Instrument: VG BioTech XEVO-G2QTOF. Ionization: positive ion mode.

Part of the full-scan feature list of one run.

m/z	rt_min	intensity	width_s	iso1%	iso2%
186.953	6.54	5.0e2	2	-	-
323.218	6.54	4.1e2	1	-	-
349.243	6.56	3.7e2	0	-	-
199.180	6.57	9.4e2	2	-	-
182.985	6.57	5.9e2	4	-	-
490.250	6.57	4.3e2	1	-	-
490.257	6.59	5.7e2	1	-	-
184.988	6.60	3.5e2	1	-	-
169.974	6.60	6.5e2	1	-	-
139.986	6.60	4.0e2	1	-	-
279.094	6.60	3.4e2	1	-	-
154.987	6.60	5.7e2	1	-	-
130.969	6.60	4.1e2	2	-	-
661.252	6.61	5.3e2	3	-	-
130.966	6.61	7.7e2	1	-	-
182.985	6.62	3.9e2	1	-	-
110.020	6.62	7.2e2	1	-	-
154.990	6.63	5.8e2	4	-	-
532.306	6.64	5.4e2	1	-	-
182.986	6.65	5.4e2	2	-	-
112.020	6.65	3.8e2	1	-	-
171.991	6.66	3.9e2	1	-	-
321.208	6.66	3.3e2	3	33	-
186.957	6.66	8.1e2	7	-	-
321.205	6.67	4.5e2	1	-	-
130.966	6.67	5.0e2	7	-	-
139.988	6.68	4.6e2	1	-	-
111.021	6.71	8.4e2	1	-	-
169.978	6.73	7.4e2	3	-	-
186.954	6.73	7.3e2	2	-	-
139.987	6.73	5.1e2	2	-	-
141.957	6.74	3.4e2	0	-	-
184.075	6.75	7.1e2	4	-	-
130.050	6.75	3.5e2	3	-	-
112.018	6.75	5.4e2	4	-	-
154.989	6.76	4.8e2	2	12	-
182.985	6.76	4.6e2	5	-	-
351.253	6.78	3.6e2	1	-	-
139.989	6.78	4.8e2	4	-	-
154.991	6.81	4.7e2	2	-	-
182.983	6.81	4.4e2	1	-	-
141.958	6.82	3.5e2	1	-	-
128.950	6.84	7.8e2	0	-	-
130.966	6.84	6.0e2	2	-	-
171.994	6.85	4.2e2	1	-	-
181.122	6.85	6.6e2	3	-	-
182.984	6.85	4.6e2	1	-	-
130.048	6.85	4.3e2	1	-	-
130.051	6.87	3.7e2	1	-	-
154.991	6.87	4.0e2	2	-	-
350.238	6.90	4.3e2	1	-	-
154.988	6.90	3.6e2	2	-	-
349.231	6.90	5.4e2	1	-	-
349.237	6.91	8.0e2	3	-	-
154.991	6.91	3.6e2	1	-	-
182.984	6.92	5.4e2	6	-	-
198.185	6.94	4.7e2	3	-	-
182.987	6.95	3.8e2	1	-	-
130.966	6.95	4.5e2	4	-	-
184.984	6.97	4.0e2	2	-	-
228.194	6.97	4.3e2	1	-	-
139.987	6.98	4.3e2	2	-	-
110.019	6.98	6.3e2	1	-	-
186.952	6.99	4.9e2	1	-	-
154.991	7.00	4.6e2	1	-	-
186.956	7.02	8.3e2	11	-	-
182.985	7.02	5.2e2	3	-	-
169.977	7.02	7.7e2	3	-	-
676.269	7.03	5.7e2	2	48	14
230.246	7.04	5.8e2	1	-	-
675.265	7.04	9.2e2	4	-	-
130.967	7.05	4.3e2	4	-	-
139.988	7.06	4.7e2	7	-	-
169.981	7.06	5.9e2	1	-	-
240.233	7.06	3.7e2	2	-	-
170.099	7.06	7.9e2	3	16	-
112.018	7.06	6.3e2	1	-	-
169.975	7.06	4.5e2	3	-	-
154.989	7.06	4.1e2	4	-	-
128.951	7.06	4.2e2	2	-	-
236.094	7.07	4.3e2	2	-	-
235.101	7.07	6.8e2	2	-	-
199.132	7.07	3.5e2	1	-	-
110.023	7.07	5.4e2	1	-	-
184.985	7.07	4.1e2	3	-	-
236.098	7.08	4.0e2	1	-	-
181.128	7.09	4.0e2	1	-	-
236.095	7.09	3.3e2	1	-	-
169.979	7.10	6.0e2	2	-	-
158.154	7.11	8.6e2	3	-	-
234.097	7.11	9.8e2	1	-	-
154.988	7.12	3.4e2	1	-	-
184.985	7.13	3.4e2	1	-	-
110.018	7.13	4.1e2	1	-	-
182.987	7.13	3.9e2	1	-	-
186.956	7.14	7.4e2	6	12	-
89.507	7.14	3.9e2	1	-	-
110.020	7.14	6.0e2	2	-	-
154.991	7.14	4.4e2	1	-	-
182.985	7.16	6.6e2	1	-	-
229.190	7.16	4.1e2	1	-	-
223.068	7.17	3.5e2	1	-	-
532.300	7.17	3.4e2	1	-	-
128.951	7.17	4.0e2	2	-	-
184.985	7.18	3.5e2	2	-	-
169.977	7.18	6.3e2	2	-	-
112.018	7.18	6.7e2	5	-	-
182.984	7.18	4.2e2	1	-	-
110.020	7.19	6.4e2	2	-	-
154.992	7.19	3.6e2	0	-	-
223.063	7.20	8.1e2	3	26	-
289.254	7.20	3.8e2	1	-	-
226.199	7.21	6.3e2	3	-	-
127.039	7.21	3.4e2	3	-	-
317.054	7.21	3.5e2	1	-	-
130.966	7.22	5.0e2	1	-	-
182.985	7.22	4.1e2	5	-	-
335.063	7.22	4.0e2	1	-	-
231.048	7.22	3.6e2	1	-	-
317.049	7.23	4.5e2	1	-	-
112.018	7.24	4.7e2	1	-	-
130.966	7.25	5.0e2	1	-	-
154.990	7.25	4.8e2	2	-	-
130.050	7.26	4.3e2	1	-	-
169.979	7.28	5.1e2	2	-	-
243.286	7.30	6.2e2	2	-	-
186.956	7.31	7.1e2	10	-	-
110.018	7.31	5.9e2	1	-	-
130.968	7.31	4.1e2	3	-	-
169.975	7.31	4.0e2	3	-	-
184.985	7.32	3.4e2	5	-	-
243.286	7.32	4.4e2	2	-	-
154.989	7.34	4.5e2	1	-	-
112.019	7.34	3.5e2	1	-	-
130.964	7.35	4.8e2	1	-	-
182.985	7.35	4.0e2	3	-	-
186.951	7.35	3.7e2	1	-	-
90.507	7.36	3.4e2	1	-	-
128.949	7.38	5.4e2	1	-	-
154.991	7.39	4.0e2	4	-	-
130.967	7.39	3.9e2	2	-	-
186.956	7.41	7.1e2	5	-	-
184.987	7.41	3.4e2	1	-	-
128.951	7.41	3.5e2	1	-	-
139.988	7.43	6.0e2	2	-	-
184.985	7.43	3.7e2	2	-	-
182.986	7.44	4.2e2	2	-	-
112.018	7.46	6.9e2	3	-	-
230.248	7.47	4.1e2	2	-	-
128.950	7.47	4.1e2	1	-	-
112.018	7.51	6.6e2	1	-	-
186.955	7.51	5.6e2	2	-	-
184.985	7.52	3.6e2	4	-	-
186.957	7.54	6.7e2	2	-	-
130.966	7.54	3.6e2	3	-	-
112.020	7.54	4.4e2	1	-	-
316.287	7.56	4.2e2	1	-	-
186.954	7.57	5.0e2	1	-	-
169.978	7.57	7.8e2	1	-	-
128.950	7.59	3.6e2	1	-	-
186.956	7.61	6.1e2	5	-	-
182.985	7.61	4.0e2	2	-	-
184.985	7.62	4.5e2	5	-	-
139.990	7.62	3.7e2	1	-	-
265.182	7.64	5.5e2	1	-	-
182.987	7.64	5.3e2	1	-	-
182.985	7.66	5.6e2	2	-	-
169.980	7.66	4.4e2	1	-	-
317.293	7.66	5.1e2	1	-	-
265.179	7.66	4.2e2	1	-	-
128.947	7.67	3.5e2	1	-	-
130.050	7.67	3.4e2	1	-	-
141.984	7.68	3.6e2	1	-	-
186.958	7.68	4.0e2	2	-	-
184.982	7.69	3.8e2	1	-	-
317.287	7.70	3.9e2	1	-	-
234.193	7.70	7.5e2	2	-	-
154.990	7.71	4.0e2	3	-	-
90.506	7.72	3.4e2	1	-	-
158.957	7.72	4.0e2	1	-	-
130.966	7.72	3.6e2	1	-	-
184.985	7.73	4.0e2	1	-	-
277.184	7.73	4.9e2	1	-	-
128.949	7.74	4.0e2	2	-	-
279.090	7.74	3.4e2	2	-	-
112.018	7.75	7.5e2	2	-	-
169.976	7.75	4.2e2	1	-	-
130.968	7.75	3.4e2	2	-	-
182.987	7.76	3.9e2	1	-	-
169.979	7.76	5.4e2	1	-	-
210.065	7.77	9.6e2	1	-	-
169.975	7.78	4.5e2	1	-	-
141.982	7.79	3.4e2	3	-	-
210.062	7.79	9.9e2	4	-	-
172.170	7.79	3.3e2	3	-	-
186.956	7.82	5.8e2	6	-	-
169.976	7.82	5.4e2	0	-	-
112.018	7.83	7.0e2	1	-	-
110.021	7.83	6.5e2	1	-	-
154.991	7.84	5.2e2	1	-	-
158.961	7.86	9.9e2	20	-	-
184.984	7.87	4.4e2	1	-	-
169.977	7.88	4.0e2	6	-	-
184.985	7.88	4.8e2	1	-	-
199.181	7.89	7.1e2	2	-	-
182.983	7.90	3.8e2	1	-	-
199.183	7.91	7.0e2	0	-	-
154.991	7.92	3.7e2	1	-	-
182.986	7.92	3.4e2	2	-	-
130.966	7.93	3.6e2	2	-	-
182.983	7.94	3.6e2	2	-	-
169.980	7.94	3.5e2	1	-	-
186.956	7.95	5.0e2	3	-	-
90.508	7.95	3.5e2	1	-	-
184.986	7.96	4.3e2	5	-	-
139.988	7.96	6.6e2	5	-	-
186.955	7.98	4.5e2	1	-	-
169.976	7.99	4.0e2	1	-	-
139.990	8.00	5.3e2	1	-	-
111.521	8.02	3.4e2	1	-	-
184.989	8.02	3.9e2	1	-	-
186.957	8.03	5.3e2	2	-	-
318.296	8.04	6.6e2	1	-	-
169.978	8.04	5.5e2	2	-	-
141.984	8.04	3.4e2	1	-	-
182.985	8.05	4.1e2	2	-	-
194.116	8.05	4.1e2	0	-	-
111.522	8.05	3.8e2	1	-	-
110.020	8.08	5.9e2	2	-	-
194.117	8.08	8.7e2	2	-	-
139.988	8.09	6.8e2	5	-	-
141.985	8.10	3.6e2	1	-	-
233.191	8.11	9.0e2	3	-	-
186.958	8.13	5.9e2	2	-	-
169.976	8.13	3.6e2	2	-	-
139.988	8.15	6.0e2	6	-	-
110.020	8.16	6.4e2	3	-	-
233.189	8.16	5.5e2	1	-	-
169.979	8.16	4.3e2	1	-	-
169.978	8.18	5.1e2	1	-	-
110.020	8.19	6.9e2	1	-	-
91.508	8.20	3.5e2	1	-	-
139.990	8.21	6.9e2	2	-	-
186.956	8.21	4.8e2	7	-	-
184.986	8.21	4.7e2	3	-	-
169.976	8.23	3.5e2	1	-	-
111.522	8.23	3.6e2	1	-	-
182.986	8.23	3.4e2	2	-	-
139.989	8.26	6.1e2	1	-	-
184.988	8.27	3.6e2	1	-	-
110.020	8.28	6.4e2	2	-	-
139.987	8.29	5.4e2	5	-	-
169.978	8.29	4.6e2	3	-	-
325.235	8.34	6.4e2	2	-	-
139.988	8.34	6.3e2	6	-	-
233.194	8.34	4.1e2	2	-	-
215.181	8.34	3.8e2	2	-	-
325.240	8.34	5.9e2	3	-	-
233.189	8.34	3.8e2	2	-	-
215.179	8.36	4.4e2	1	-	-
325.234	8.37	4.8e2	1	-	-
140.995	8.37	3.4e2	1	-	-
233.192	8.37	3.7e2	2	-	-
158.959	8.39	6.0e2	1	-	-
110.018	8.42	4.6e2	1	-	-
130.051	8.44	3.4e2	0	-	-
186.958	8.45	3.8e2	3	-	-
184.989	8.47	4.6e2	1	-	-
184.986	8.48	4.7e2	6	-	-
111.521	8.48	3.7e2	1	-	-
110.021	8.48	5.6e2	8	-	-
141.983	8.48	3.6e2	3	-	-
169.975	8.49	3.6e2	1	-	-
158.960	8.49	6.6e2	2	-	-
90.508	8.51	4.6e2	1	-	-
186.980	8.51	4.1e2	1	-	-
158.962	8.51	7.4e2	9	-	-
353.269	8.52	8.7e2	5	-	-
279.097	8.53	3.7e2	1	-	-
110.022	8.54	3.5e2	1	-	-
90.510	8.55	5.0e2	1	-	-
186.956	8.55	3.6e2	1	-	-
110.020	8.55	5.0e2	1	-	-
186.961	8.55	3.5e2	2	-	-
184.988	8.58	4.4e2	1	-	-
154.991	8.58	3.5e2	1	-	-
184.984	8.60	4.1e2	1	-	-
476.282	8.61	5.8e2	1	-	-
335.258	8.61	5.8e2	3	-	-
476.273	8.61	4.9e2	2	-	-
169.977	8.61	3.9e2	0	-	-
364.320	8.61	8.7e2	2	35	-
158.963	8.61	7.0e2	1	-	-
184.987	8.62	5.3e2	3	-	-
158.960	8.63	4.6e2	1	-	-
364.323	8.63	8.3e2	2	-	-
110.021	8.64	4.4e2	1	-	-
139.990	8.65	6.2e2	1	-	-
364.320	8.66	6.7e2	3	38	-
519.327	8.66	5.5e2	3	-	-
110.019	8.66	4.4e2	2	-	-
184.988	8.67	5.3e2	1	-	-
141.985	8.67	4.0e2	2	-	-
158.964	8.68	6.7e2	1	-	-
158.961	8.68	5.8e2	5	-	-
90.506	8.68	4.0e2	1	-	-
110.022	8.68	3.8e2	1	-	-
184.984	8.69	3.9e2	1	-	-
186.956	8.70	3.7e2	2	-	-
156.991	8.70	3.5e2	1	-	-
184.988	8.70	5.3e2	3	-	-
213.149	8.71	5.7e2	3	-	-
170.097	8.72	6.3e2	3	-	-
353.269	8.73	5.2e2	1	-	-
158.962	8.73	5.5e2	5	-	-
293.209	8.74	5.7e2	1	-	-
353.267	8.74	5.3e2	4	-	-
186.957	8.75	3.8e2	1	-	-
275.202	8.76	7.8e2	2	-	-
293.213	8.76	7.4e2	1	-	-
213.152	8.76	3.4e2	2	-	-
156.991	8.77	3.4e2	1	-	-
139.991	8.77	6.3e2	1	-	-
293.210	8.77	7.4e2	1	24	-
170.097	8.77	6.7e2	1	16	-
184.990	8.78	5.1e2	1	-	-
110.020	8.78	4.8e2	2	-	-
476.288	8.79	5.5e2	1	35	-
139.988	8.79	8.2e2	9	-	-
184.985	8.80	5.2e2	5	-	-
111.523	8.81	3.7e2	1	-	-
477.280	8.81	5.0e2	5	-	-
275.200	8.82	5.8e2	2	-	-
186.982	8.82	3.4e2	0	-	-
141.984	8.83	4.0e2	1	-	-
110.017	8.86	4.1e2	2	-	-
130.048	8.86	3.8e2	3	-	-
492.273	8.87	3.3e2	3	-	-
184.986	8.88	5.4e2	4	-	-
520.325	8.88	3.6e2	1	-	-
90.509	8.90	3.7e2	1	-	-
110.020	8.90	5.2e2	3	-	-
158.964	8.90	3.7e2	1	-	-
111.522	8.91	4.0e2	1	-	-
130.051	8.92	3.4e2	3	-	-
518.320	8.92	8.9e2	1	-	-
111.521	8.96	4.0e2	1	-	-
90.507	8.96	3.9e2	1	-	-
139.988	8.97	9.5e2	4	-	-
110.021	9.00	6.0e2	2	-	-
158.962	9.00	3.8e2	7	-	-
184.986	9.01	6.2e2	12	-	-
141.984	9.01	4.1e2	5	-	-
111.521	9.04	3.4e2	1	-	-
113.017	9.04	3.3e2	2	-	-
110.019	9.05	4.8e2	1	-	-
130.051	9.05	3.7e2	2	-	-
110.021	9.05	4.2e2	2	-	-
158.960	9.06	5.2e2	3	-	-
613.412	9.09	4.6e2	2	-	-
110.019	9.10	6.6e2	1	-	-
156.991	9.10	3.5e2	1	-	-
141.983	9.10	3.4e2	1	-	-
184.985	9.11	5.1e2	1	-	-
456.689	9.12	3.4e2	1	-	-
613.408	9.12	5.1e2	2	32	-
90.507	9.14	3.5e2	2	-	-
184.988	9.14	5.7e2	1	-	-
158.963	9.15	3.7e2	2	-	-
110.020	9.17	4.0e2	2	-	-
111.521	9.17	3.6e2	1	-	-
277.219	9.18	3.3e2	1	-	-
186.956	9.21	3.5e2	1	-	-
110.022	9.21	3.4e2	1	-	-
478.286	9.21	7.2e2	1	-	-
156.990	9.21	3.3e2	1	-	-
130.051	9.22	3.8e2	1	-	-
479.300	9.22	4.5e2	1	-	-
110.020	9.23	5.4e2	1	-	-
337.273	9.24	7.9e2	2	-	-
141.984	9.24	3.8e2	5	-	-
337.277	9.25	5.6e2	2	-	-
521.342	9.25	4.2e2	1	-	-
279.094	9.26	3.3e2	1	-	-
337.271	9.26	6.4e2	2	-	-
521.348	9.26	6.4e2	1	-	-
200.202	9.27	8.1e2	5	-	-
90.508	9.30	4.4e2	1	-	-
521.343	9.31	7.3e2	2	-	-
110.020	9.31	4.3e2	3	-	-
521.340	9.32	5.3e2	1	38	-
141.984	9.32	4.3e2	3	-	-
110.021	9.33	4.1e2	1	-	-
130.051	9.34	4.1e2	1	-	-
90.507	9.34	3.7e2	2	-	-
110.021	9.35	4.3e2	3	-	-
184.986	9.35	8.3e2	9	11	-
158.959	9.38	4.0e2	0	-	-
130.051	9.39	3.4e2	1	-	-
141.984	9.40	4.0e2	3	-	-
